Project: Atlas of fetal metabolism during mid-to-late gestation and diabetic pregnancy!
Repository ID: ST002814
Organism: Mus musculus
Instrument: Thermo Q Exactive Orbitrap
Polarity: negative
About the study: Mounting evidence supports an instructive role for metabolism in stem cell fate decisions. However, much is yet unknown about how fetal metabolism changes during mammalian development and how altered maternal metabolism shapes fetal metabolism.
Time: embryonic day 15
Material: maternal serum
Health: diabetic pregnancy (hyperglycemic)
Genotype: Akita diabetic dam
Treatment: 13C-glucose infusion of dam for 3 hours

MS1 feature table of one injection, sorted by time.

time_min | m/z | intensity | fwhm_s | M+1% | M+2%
7.43 | 125.0026 | 4.7e5 | 21 | - | -
7.43 | 124.0117 | 4.3e5 | 21 | - | -
7.43 | 122.0433 | 4.2e5 | 33 | - | -
7.43 | 123.9974 | 3.8e5 | 15 | - | -
7.43 | 242.0502 | 2.1e5 | 24 | - | -
7.43 | 179.0626 | 2.0e5 | 23 | - | -
7.43 | 382.0462 | 1.8e5 | 27 | - | -
7.43 | 145.0724 | 1.6e5 | 12 | - | -
7.43 | 195.0807 | 1.2e5 | 23 | - | -
7.43 | 99.0434 | 1.1e5 | 35 | - | -
7.43 | 173.0438 | 9.6e4 | 26 | - | -
7.43 | 555.1926 | 9.6e4 | 26 | - | -
7.43 | 259.0115 | 7.7e4 | 18 | - | -
7.43 | 76.0379 | 6.7e4 | 23 | - | -
7.48 | 270.0753 | 5.8e5 | 18 | - | -
7.48 | 124.0093 | 5.5e5 | 24 | - | -
7.48 | 124.0252 | 3.5e5 | 12 | - | -
7.48 | 117.0360 | 2.6e5 | 33 | - | -
7.48 | 125.0338 | 2.2e5 | 18 | - | -
7.48 | 115.0383 | 2.1e5 | 33 | - | -
7.48 | 179.0788 | 1.9e5 | 18 | - | -
7.48 | 376.1333 | 1.6e5 | 33 | - | -
7.48 | 148.0500 | 1.3e5 | 29 | - | -
7.48 | 221.0844 | 1.3e5 | 29 | - | -
7.48 | 101.0116 | 1.1e5 | 26 | - | -
7.48 | 346.0539 | 1.0e5 | 15 | - | -
7.48 | 187.0785 | 7.2e4 | 23 | - | -
7.48 | 119.0468 | 6.9e4 | 39 | - | -
7.48 | 167.0560 | 6.6e4 | 47 | - | -
7.48 | 272.0819 | 6.0e4 | 15 | - | -
7.48 | 244.9630 | 5.8e4 | 23 | - | -
7.48 | 92.0232 | 5.6e4 | 18 | - | -
7.53 | 146.0574 | 5.8e5 | 21 | - | -
7.53 | 145.0553 | 5.4e5 | 15 | - | -
7.53 | 146.0436 | 4.1e5 | 35 | - | -
7.53 | 317.1278 | 4.0e5 | 18 | - | -
7.53 | 291.1296 | 3.7e5 | 18 | 33 | -
7.53 | 335.0935 | 3.7e5 | 29 | - | -
7.53 | 299.0965 | 2.4e5 | 29 | - | -
7.53 | 492.1169 | 2.4e5 | 32 | 44 | -
7.53 | 145.0829 | 2.3e5 | 15 | - | -
7.53 | 145.0526 | 2.3e5 | 21 | - | -
7.53 | 195.0399 | 1.9e5 | 15 | - | -
7.53 | 325.1835 | 1.5e5 | 21 | - | -
7.53 | 253.0550 | 1.4e5 | 21 | - | -
7.53 | 147.0469 | 1.4e5 | 26 | - | -
7.53 | 552.1858 | 1.2e5 | 29 | - | -
7.53 | 308.0309 | 1.1e5 | 18 | - | -
7.53 | 286.9766 | 1.0e5 | 23 | - | -
7.53 | 326.0396 | 9.8e4 | 12 | - | -
7.53 | 109.0390 | 9.2e4 | 18 | - | -
7.53 | 272.9986 | 8.0e4 | 26 | - | -
7.58 | 113.0338 | 5.0e5 | 21 | - | -
7.58 | 547.1655 | 4.8e5 | 32 | - | -
7.58 | 356.1479 | 2.3e5 | 15 | - | -
7.58 | 167.0420 | 2.3e5 | 18 | - | -
7.58 | 201.0248 | 1.6e5 | 12 | - | -
7.58 | 365.1191 | 1.5e5 | 15 | - | -
7.58 | 391.1006 | 1.2e5 | 12 | - | -
7.58 | 191.0546 | 9.8e4 | 26 | - | -
7.58 | 259.0557 | 9.5e4 | 18 | - | -
7.58 | 152.0336 | 6.6e4 | 21 | - | -
7.63 | 382.1019 | 5.4e5 | 18 | - | -
7.63 | 389.1181 | 5.1e5 | 18 | - | -
7.63 | 217.0813 | 4.0e5 | 15 | - | -
7.63 | 272.1070 | 3.2e5 | 15 | - | -
7.63 | 267.0709 | 3.1e5 | 15 | - | -
7.63 | 175.0708 | 2.9e5 | 15 | - | -
7.63 | 161.0550 | 2.8e5 | 12 | - | -
7.63 | 386.1079 | 2.6e5 | 18 | - | -
7.63 | 114.0180 | 2.2e5 | 18 | - | -
7.63 | 137.0061 | 1.9e5 | 18 | - | -
7.63 | 122.0009 | 1.8e5 | 26 | - | -
7.63 | 371.0810 | 1.8e5 | 29 | - | -
7.63 | 218.0654 | 1.7e5 | 15 | - | -
7.63 | 312.0925 | 1.6e5 | 21 | - | -
7.63 | 196.0270 | 1.6e5 | 12 | - | -
7.63 | 343.0438 | 1.3e5 | 18 | - | -
7.63 | 257.0765 | 1.2e5 | 12 | - | -
7.63 | 243.0374 | 1.0e5 | 12 | - | -
7.63 | 193.0247 | 7.9e4 | 72 | - | -
7.63 | 80.9635 | 6.6e4 | 27 | - | -
7.63 | 159.0281 | 6.0e4 | 15 | - | -
7.68 | 305.0977 | 4.7e5 | 12 | - | -
7.68 | 144.0046 | 3.5e5 | 38 | - | -
7.68 | 168.0228 | 2.4e5 | 12 | - | -
7.68 | 444.1698 | 2.1e5 | 15 | - | -
7.68 | 170.9952 | 1.9e5 | 71 | - | -
7.68 | 199.0360 | 1.8e5 | 15 | - | -
7.68 | 294.0747 | 1.6e5 | 12 | - | -
7.68 | 264.1074 | 1.3e5 | 15 | - | -
7.68 | 341.1079 | 1.2e5 | 12 | - | -
7.68 | 436.1106 | 1.0e5 | 21 | - | -
7.68 | 162.9563 | 5.8e4 | 15 | - | -
7.72 | 419.0601 | 5.8e5 | 12 | - | -
7.72 | 145.0489 | 2.3e5 | 21 | - | -
7.72 | 461.0812 | 1.7e5 | 12 | - | -
7.72 | 182.9904 | 1.3e5 | 97 | - | -
7.72 | 191.0650 | 1.2e5 | 12 | - | -
7.72 | 129.0902 | 5.5e4 | 15 | - | -
7.77 | 512.1009 | 4.4e5 | 18 | 34 | -
7.77 | 584.0773 | 4.4e5 | 14 | 45 | -
7.77 | 578.1478 | 4.3e5 | 18 | 29 | -
7.77 | 454.0427 | 3.0e5 | 21 | - | -
7.77 | 545.1017 | 2.5e5 | 12 | - | -
7.77 | 225.0978 | 2.5e5 | 17 | - | -
7.77 | 839.1272 | 1.6e5 | 14 | - | -
7.82 | 462.0655 | 3.5e5 | 12 | - | -
7.82 | 344.0036 | 1.7e5 | 17 | - | -
7.87 | 616.0942 | 5.9e5 | 15 | 33 | -
7.87 | 163.9807 | 5.7e5 | 15 | - | -
7.87 | 329.0728 | 5.2e5 | 27 | - | -
7.87 | 164.0378 | 4.8e5 | 15 | - | -
7.87 | 824.5841 | 4.2e5 | 15 | - | -
7.87 | 164.0005 | 4.2e5 | 21 | - | -
7.87 | 291.0143 | 3.4e5 | 21 | - | -
7.87 | 284.0314 | 3.2e5 | 15 | - | -
7.87 | 496.5448 | 2.5e5 | 12 | - | -
7.87 | 311.0180 | 2.4e5 | 21 | - | -
7.87 | 73.2294 | 2.2e5 | 15 | - | -
7.87 | 183.9905 | 2.1e5 | 15 | - | -
7.87 | 291.0552 | 1.8e5 | 24 | - | -
7.87 | 80.1187 | 1.8e5 | 18 | - | -
7.87 | 292.2168 | 1.5e5 | 24 | - | -
7.87 | 167.9589 | 1.4e5 | 9 | - | -
7.87 | 826.0801 | 1.3e5 | 12 | - | -
7.92 | 337.0181 | 5.7e5 | 21 | - | -
7.92 | 169.9748 | 5.5e5 | 18 | - | -
7.92 | 725.0577 | 5.4e5 | 15 | 30 | -
7.92 | 168.0047 | 4.8e5 | 15 | - | -
7.92 | 72.7705 | 4.4e5 | 24 | - | -
7.92 | 244.0000 | 2.7e5 | 15 | - | -
7.92 | 90.9696 | 2.3e5 | 18 | - | -
7.92 | 697.0117 | 1.7e5 | 12 | - | -
7.92 | 140.0005 | 1.4e5 | 15 | - | -
7.92 | 145.5381 | 1.4e5 | 21 | - | -
7.92 | 329.8727 | 1.3e5 | 18 | - | -
7.92 | 143.0806 | 1.2e5 | 21 | - | -
7.92 | 82.5081 | 9.5e4 | 12 | - | -
7.92 | 77.2961 | 9.3e4 | 12 | - | -
7.92 | 369.0592 | 8.9e4 | 27 | - | -
7.92 | 228.9889 | 8.4e4 | 12 | - | -
7.92 | 86.0226 | 6.6e4 | 21 | - | -
7.97 | 163.9954 | 5.9e5 | 18 | - | -
7.97 | 164.0263 | 4.9e5 | 15 | - | -
7.97 | 291.1304 | 4.6e5 | 19 | - | -
7.97 | 808.1048 | 4.6e5 | 12 | - | -
7.97 | 291.1189 | 4.2e5 | 24 | - | -
7.97 | 321.0403 | 4.2e5 | 12 | - | -
7.97 | 647.0800 | 4.1e5 | 12 | 30 | -
7.97 | 123.0414 | 3.6e5 | 21 | - | -
7.97 | 146.0442 | 3.5e5 | 21 | - | -
7.97 | 273.0719 | 3.5e5 | 24 | - | -
7.97 | 583.1711 | 3.3e5 | 27 | - | -
7.97 | 291.1088 | 2.9e5 | 27 | - | -
7.97 | 488.0556 | 2.4e5 | 12 | - | -
7.97 | 71.5664 | 2.3e5 | 12 | - | -
7.97 | 71.4545 | 2.3e5 | 18 | - | -
7.97 | 91.2425 | 2.1e5 | 15 | - | -
7.97 | 291.1521 | 2.0e5 | 27 | - | -
7.97 | 269.0085 | 1.1e5 | 12 | - | -
7.97 | 182.9360 | 9.7e4 | 24 | - | -
7.97 | 278.2476 | 9.1e4 | 46 | - | -
7.97 | 114.0541 | 7.6e4 | 39 | - | -
8.02 | 495.0394 | 5.5e5 | 13 | - | -
8.02 | 605.1402 | 4.9e5 | 19 | 46 | -
8.02 | 78.2629 | 4.5e5 | 16 | - | -
8.02 | 291.0460 | 3.4e5 | 21 | - | -
8.02 | 313.9040 | 3.0e5 | 13 | - | -
8.02 | 470.0804 | 2.8e5 | 13 | - | -
8.02 | 247.5168 | 2.7e5 | 16 | - | -
8.02 | 811.1008 | 2.6e5 | 10 | - | -
8.02 | 268.0539 | 2.3e5 | 13 | - | -
8.02 | 253.0302 | 1.9e5 | 19 | - | -
8.02 | 247.0159 | 1.9e5 | 24 | - | -
8.02 | 256.0538 | 1.8e5 | 16 | - | -
8.02 | 228.0225 | 1.6e5 | 13 | - | -
8.02 | 182.8967 | 1.3e5 | 66 | - | -
8.02 | 223.0555 | 1.0e5 | 16 | - | -
8.07 | 291.0232 | 5.2e5 | 31 | - | -
8.07 | 155.9980 | 4.6e5 | 13 | 32 | -
8.07 | 335.0329 | 4.2e5 | 25 | - | -
8.07 | 941.1683 | 3.9e5 | 16 | - | -
8.07 | 942.1711 | 3.8e5 | 16 | 67 | 50
8.07 | 314.1153 | 2.6e5 | 13 | - | -
8.07 | 628.6101 | 2.3e5 | 9 | - | -
8.07 | 471.0796 | 1.8e5 | 9 | - | -
8.07 | 312.9735 | 1.8e5 | 25 | - | -
8.07 | 212.0636 | 1.4e5 | 16 | - | -
8.07 | 244.9631 | 7.8e4 | 102 | - | -
8.07 | 153.9970 | 7.4e4 | 13 | - | -
8.07 | 78.7619 | 4.9e4 | 13 | - | -
8.13 | 488.1460 | 5.1e5 | 16 | 42 | -
8.13 | 242.9955 | 4.2e5 | 22 | - | -
8.13 | 166.0273 | 2.4e5 | 19 | - | -
8.13 | 252.0171 | 1.9e5 | 16 | - | -
8.13 | 130.0492 | 8.5e4 | 25 | - | -
8.13 | 658.0514 | 6.1e4 | 13 | - | -
8.18 | 160.0598 | 4.3e5 | 13 | - | -
8.18 | 341.9975 | 2.8e5 | 12 | - | -
